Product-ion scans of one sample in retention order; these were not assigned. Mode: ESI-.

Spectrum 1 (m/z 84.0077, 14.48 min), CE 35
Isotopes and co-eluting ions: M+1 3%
(54.398, 89), (61.972, 82), (72.732, 95), (80.279, 100)

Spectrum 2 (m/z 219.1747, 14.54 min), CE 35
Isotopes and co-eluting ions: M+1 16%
(78.958, 1), (219.175, 100)

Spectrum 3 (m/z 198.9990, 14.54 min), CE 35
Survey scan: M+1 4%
(58.992, 21), (68.994, 25), (74.992, 1), (78.958, 5), (90.123, 1), (106.855, 1), (107.111, 1), (108.989, 1), (124.877, 1), (128.954, 1), (128.996, 100), (129.033, 1), (130.991, 2), (132.983, 2), (146.986, 15), (154.958, 9), (164.056, 1), (172.976, 4), (176.941, 3)

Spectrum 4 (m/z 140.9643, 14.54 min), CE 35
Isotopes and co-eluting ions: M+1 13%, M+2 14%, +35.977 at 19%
(56.995, 2), (74.992, 100), (75.993, 7), (117.040, 1), (122.966, 2), (131.919, 1), (140.964, 3)

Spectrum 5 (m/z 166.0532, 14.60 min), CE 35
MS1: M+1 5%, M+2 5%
(60.992, 2), (68.994, 12), (79.934, 1), (79.956, 36), (80.964, 3), (122.032, 1), (122.966, 6), (140.977, 3), (166.053, 100)

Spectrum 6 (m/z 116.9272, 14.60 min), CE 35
(59.012, 1), (60.992, 15), (72.968, 5), (73.028, 6), (74.992, 4), (87.073, 1), (90.970, 1), (99.924, 18), (100.925, 1), (116.927, 100)

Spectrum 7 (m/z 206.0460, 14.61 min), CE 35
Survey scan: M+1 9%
(56.994, 4), (60.004, 2), (74.992, 28), (79.956, 7), (140.964, 11), (158.974, 5), (162.958, 3), (166.053, 100), (188.939, 9)

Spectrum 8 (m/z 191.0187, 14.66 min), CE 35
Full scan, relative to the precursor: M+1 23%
(53.946, 5), (57.033, 7), (85.028, 26), (86.032, 8), (87.007, 100), (90.970, 9), (111.007, 87), (112.011, 14), (129.018, 8), (148.960, 9), (164.938, 38), (191.019, 7)

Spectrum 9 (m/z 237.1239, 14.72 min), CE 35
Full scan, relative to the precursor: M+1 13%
(61.987, 7), (78.958, 9), (93.039, 2), (103.008, 2), (142.000, 2), (166.053, 16), (193.133, 13), (200.898, 4), (218.909, 5), (237.124, 100)

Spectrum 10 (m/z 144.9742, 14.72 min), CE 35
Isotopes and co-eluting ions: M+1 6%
(53.939, 4), (56.994, 100), (59.978, 4), (60.992, 9), (68.994, 5), (83.049, 15), (100.984, 15), (101.059, 17), (140.879, 5)

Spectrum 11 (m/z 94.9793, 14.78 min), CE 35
(76.969, 100), (77.968, 1), (94.979, 63)

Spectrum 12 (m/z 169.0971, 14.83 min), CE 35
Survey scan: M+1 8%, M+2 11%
(125.096, 11), (169.097, 100)

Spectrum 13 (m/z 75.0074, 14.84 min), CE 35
(50.115, 2), (62.781, 2), (66.294, 3), (69.076, 2), (72.992, 4), (73.028, 4), (75.007, 100)

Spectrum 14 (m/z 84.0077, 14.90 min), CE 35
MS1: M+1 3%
(68.683, 100), (71.112, 80), (80.061, 86), (80.879, 78)

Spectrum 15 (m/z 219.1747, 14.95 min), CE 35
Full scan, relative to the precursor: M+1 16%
(219.090, 1), (219.131, 1), (219.175, 100), (219.209, 1), (219.249, 1), (219.271, 1)

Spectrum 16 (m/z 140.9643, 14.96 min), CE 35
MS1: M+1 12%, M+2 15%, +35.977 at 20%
(56.994, 2), (74.992, 100), (75.993, 7), (98.107, 1), (117.040, 2), (140.965, 2)

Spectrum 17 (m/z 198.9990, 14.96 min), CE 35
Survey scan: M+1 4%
(58.992, 22), (68.994, 29), (74.992, 2), (78.958, 3), (108.989, 1), (128.957, 2), (128.996, 100), (130.992, 2), (132.983, 3), (146.986, 17), (154.959, 10), (172.975, 5), (175.026, 1), (176.941, 3), (180.955, 2)

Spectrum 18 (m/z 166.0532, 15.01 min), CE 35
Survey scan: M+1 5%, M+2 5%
(56.994, 1), (60.992, 2), (68.994, 13), (79.935, 1), (79.956, 38), (80.964, 2), (122.032, 1), (122.966, 7), (140.977, 3), (166.053, 100)

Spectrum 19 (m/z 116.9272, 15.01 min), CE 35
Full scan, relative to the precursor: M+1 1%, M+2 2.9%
(59.012, 1), (60.992, 18), (72.968, 6), (73.028, 8), (74.992, 4), (99.924, 17), (116.927, 100)

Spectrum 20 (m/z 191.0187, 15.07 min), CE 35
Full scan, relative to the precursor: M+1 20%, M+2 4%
(57.033, 12), (85.028, 27), (87.007, 100), (90.970, 15), (111.008, 74), (129.018, 14), (150.958, 11), (164.938, 47), (168.961, 11), (175.929, 10)

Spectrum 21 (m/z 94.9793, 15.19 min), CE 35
(58.970, 1), (76.969, 100), (94.979, 65)

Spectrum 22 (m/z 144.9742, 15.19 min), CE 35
(53.924, 3), (56.994, 100), (60.992, 15), (83.049, 12), (99.041, 5), (100.984, 14), (101.059, 12)

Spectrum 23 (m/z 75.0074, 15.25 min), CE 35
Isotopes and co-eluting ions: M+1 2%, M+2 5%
(51.499, 2), (60.225, 3), (64.334, 2), (72.992, 3), (73.028, 3), (75.007, 100)

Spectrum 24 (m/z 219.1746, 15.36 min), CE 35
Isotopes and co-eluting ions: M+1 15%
(219.098, 1), (219.175, 100), (219.261, 1)

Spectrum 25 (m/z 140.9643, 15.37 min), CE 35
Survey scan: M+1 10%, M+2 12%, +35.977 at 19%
(56.994, 2), (60.992, 2), (70.046, 1), (74.992, 100), (75.993, 6), (82.899, 1), (115.953, 1), (122.966, 2), (140.964, 4)

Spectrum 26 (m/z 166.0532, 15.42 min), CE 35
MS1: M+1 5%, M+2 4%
(56.994, 1), (60.992, 2), (68.994, 13), (79.956, 35), (79.977, 1), (80.964, 3), (122.032, 1), (122.966, 9), (140.977, 5), (166.053, 100)

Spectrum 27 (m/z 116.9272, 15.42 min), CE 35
(59.012, 2), (60.992, 23), (72.968, 10), (73.028, 10), (74.992, 5), (99.008, 1), (99.924, 14), (116.927, 100)

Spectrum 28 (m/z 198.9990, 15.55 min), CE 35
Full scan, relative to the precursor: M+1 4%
(58.993, 21), (59.066, 1), (61.048, 1), (68.994, 26), (74.993, 2), (78.958, 2), (90.970, 2), (128.956, 2), (128.996, 100), (129.031, 1), (129.039, 1), (130.992, 2), (132.983, 2), (146.986, 16), (154.958, 8), (172.976, 3), (176.942, 3)

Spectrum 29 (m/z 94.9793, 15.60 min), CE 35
(76.948, 1), (76.969, 100), (94.979, 67)

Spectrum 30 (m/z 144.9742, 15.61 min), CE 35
(56.994, 100), (60.992, 11), (77.031, 3), (83.049, 5), (99.041, 6), (100.984, 17), (101.059, 10), (140.986, 3)

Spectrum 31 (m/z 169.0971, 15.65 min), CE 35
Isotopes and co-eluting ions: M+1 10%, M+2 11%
(71.012, 10), (125.096, 18), (142.122, 12), (169.097, 100)

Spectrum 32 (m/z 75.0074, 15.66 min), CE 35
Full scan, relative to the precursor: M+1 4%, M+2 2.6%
(65.388, 3), (73.028, 6), (75.007, 100)

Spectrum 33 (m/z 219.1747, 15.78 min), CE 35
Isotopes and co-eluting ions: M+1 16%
(219.078, 1), (219.101, 1), (219.140, 1), (219.175, 100), (219.219, 1), (219.259, 1)

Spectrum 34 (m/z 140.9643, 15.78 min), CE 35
(56.994, 4), (60.992, 3), (66.973, 1), (74.992, 100), (75.993, 7), (97.064, 1), (117.039, 2), (122.966, 3), (140.964, 3)

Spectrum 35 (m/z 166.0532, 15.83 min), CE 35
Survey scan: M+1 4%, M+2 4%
(56.994, 2), (60.992, 5), (68.994, 16), (79.956, 37), (80.964, 3), (122.031, 1), (122.966, 16), (140.977, 9), (166.053, 100)

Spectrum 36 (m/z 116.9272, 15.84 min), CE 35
(60.992, 28), (72.968, 11), (73.028, 8), (74.992, 4), (99.924, 18), (116.927, 100)

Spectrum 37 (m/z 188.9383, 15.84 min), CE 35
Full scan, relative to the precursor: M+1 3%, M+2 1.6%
(56.994, 60), (59.984, 10), (82.974, 2), (99.041, 3), (114.964, 14), (135.883, 1), (148.961, 7), (162.959, 4), (186.937, 1), (188.938, 100)

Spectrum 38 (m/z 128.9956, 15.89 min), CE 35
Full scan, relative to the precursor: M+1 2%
(57.033, 2), (58.992, 87), (59.972, 3), (68.994, 77), (85.028, 9), (94.074, 3), (128.996, 100)

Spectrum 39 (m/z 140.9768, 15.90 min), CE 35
(56.994, 4), (60.992, 2), (74.992, 100), (75.993, 8), (117.040, 2), (122.966, 2)

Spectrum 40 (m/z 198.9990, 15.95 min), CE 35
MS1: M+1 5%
(58.992, 25), (63.931, 1), (68.994, 24), (128.996, 100), (129.038, 2), (131.910, 1), (146.986, 17), (154.959, 8), (172.977, 1), (176.940, 2)

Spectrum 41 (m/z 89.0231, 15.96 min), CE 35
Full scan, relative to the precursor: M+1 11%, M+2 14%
(59.012, 16), (73.541, 7), (74.989, 100), (75.961, 10), (80.138, 6), (80.439, 7), (82.212, 6)

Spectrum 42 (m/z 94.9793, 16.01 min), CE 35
(58.971, 1), (76.969, 100), (94.979, 65)

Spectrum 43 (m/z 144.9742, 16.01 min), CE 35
(56.994, 100), (60.992, 11), (83.049, 3), (99.041, 7), (99.080, 2), (100.984, 18), (101.059, 4), (110.151, 2)

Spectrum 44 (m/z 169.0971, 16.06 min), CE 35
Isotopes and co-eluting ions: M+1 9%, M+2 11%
(57.033, 6), (125.096, 11), (169.097, 100)

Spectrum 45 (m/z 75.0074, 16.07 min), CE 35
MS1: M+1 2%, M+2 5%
(53.863, 2), (72.992, 5), (73.028, 3), (75.007, 100)

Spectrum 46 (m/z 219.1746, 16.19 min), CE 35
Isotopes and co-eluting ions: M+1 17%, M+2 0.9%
(219.083, 1), (219.175, 100), (219.210, 1), (219.256, 1)

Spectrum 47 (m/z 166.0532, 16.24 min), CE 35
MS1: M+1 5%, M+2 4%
(56.994, 3), (60.992, 8), (68.994, 18), (79.956, 36), (80.964, 2), (96.987, 1), (122.031, 1), (122.966, 27), (140.977, 15), (166.053, 100)

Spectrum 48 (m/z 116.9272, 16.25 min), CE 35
(60.992, 45), (72.968, 19), (73.028, 17), (74.992, 5), (76.990, 2), (90.970, 2), (96.905, 2), (99.924, 18), (116.927, 100)

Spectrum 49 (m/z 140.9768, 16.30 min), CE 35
(56.907, 2), (56.994, 12), (60.992, 7), (74.992, 100), (75.993, 7), (96.987, 2), (122.966, 7), (123.006, 2), (140.977, 3)

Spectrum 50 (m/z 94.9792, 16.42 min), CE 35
(76.948, 1), (76.969, 100), (94.979, 65)

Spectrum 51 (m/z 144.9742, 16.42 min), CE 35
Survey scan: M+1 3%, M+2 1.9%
(56.994, 100), (60.992, 14), (83.049, 1), (99.041, 6), (100.984, 21)

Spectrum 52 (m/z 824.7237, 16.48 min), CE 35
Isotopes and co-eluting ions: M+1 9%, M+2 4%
(65.089, 20), (166.053, 24), (198.918, 23), (349.802, 25), (373.350, 24), (506.828, 41), (612.798, 100)

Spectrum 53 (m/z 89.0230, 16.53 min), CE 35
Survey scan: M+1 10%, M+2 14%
(59.012, 3), (71.013, 4), (89.023, 100)

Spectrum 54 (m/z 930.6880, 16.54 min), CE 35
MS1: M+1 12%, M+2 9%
(68.067, 19), (96.988, 21), (156.099, 25), (166.053, 38), (395.869, 25), (478.911, 26), (488.948, 32), (612.797, 79), (625.593, 31), (718.755, 100), (824.718, 37)

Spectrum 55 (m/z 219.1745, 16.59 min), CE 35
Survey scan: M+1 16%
(219.093, 1), (219.140, 1), (219.175, 100), (219.219, 1), (219.268, 1)

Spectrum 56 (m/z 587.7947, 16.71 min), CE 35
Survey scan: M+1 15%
(66.890, 45), (82.043, 54), (188.938, 77), (232.078, 64), (287.188, 55), (400.865, 100)

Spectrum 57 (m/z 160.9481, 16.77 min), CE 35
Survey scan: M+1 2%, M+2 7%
(60.992, 100), (72.968, 60), (94.992, 1), (95.984, 2), (115.016, 1), (116.958, 14), (120.971, 7), (160.948, 1)

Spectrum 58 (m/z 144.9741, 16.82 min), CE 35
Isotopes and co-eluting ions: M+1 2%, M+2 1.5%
(56.994, 100), (60.992, 15), (99.041, 4), (100.984, 18)

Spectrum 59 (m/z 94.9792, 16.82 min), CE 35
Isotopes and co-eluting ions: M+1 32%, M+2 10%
(76.969, 100), (94.979, 65)

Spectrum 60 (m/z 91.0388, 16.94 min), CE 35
(58.005, 9), (59.013, 18), (72.915, 6), (72.992, 6), (74.989, 100), (75.961, 13)

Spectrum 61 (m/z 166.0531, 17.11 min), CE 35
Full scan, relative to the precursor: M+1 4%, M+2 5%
(56.994, 2), (60.992, 7), (68.994, 27), (72.900, 1), (79.956, 33), (80.964, 3), (96.987, 1), (122.032, 1), (122.966, 21), (140.977, 10), (166.053, 100)

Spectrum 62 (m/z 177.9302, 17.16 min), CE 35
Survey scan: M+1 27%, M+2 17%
(60.375, 53), (61.501, 54), (79.009, 69), (91.241, 100), (94.992, 85), (114.571, 75), (122.967, 96), (126.406, 66), (145.748, 68)

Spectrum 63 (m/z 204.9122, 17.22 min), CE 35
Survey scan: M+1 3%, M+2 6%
(56.994, 76), (59.984, 16), (72.968, 7), (82.974, 2), (99.041, 4), (114.964, 20), (120.971, 3), (130.937, 4), (204.912, 100)

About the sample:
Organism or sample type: Mus musculus
Acquired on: Thermo Q Exactive Orbitrap
Genotype: wild type dam
Treatment: 13C-glucose infusion of dam for 3 hours
Health: normal pregnancy (euglycemic)
Material: fetal brain
Time: embryonic day 18
This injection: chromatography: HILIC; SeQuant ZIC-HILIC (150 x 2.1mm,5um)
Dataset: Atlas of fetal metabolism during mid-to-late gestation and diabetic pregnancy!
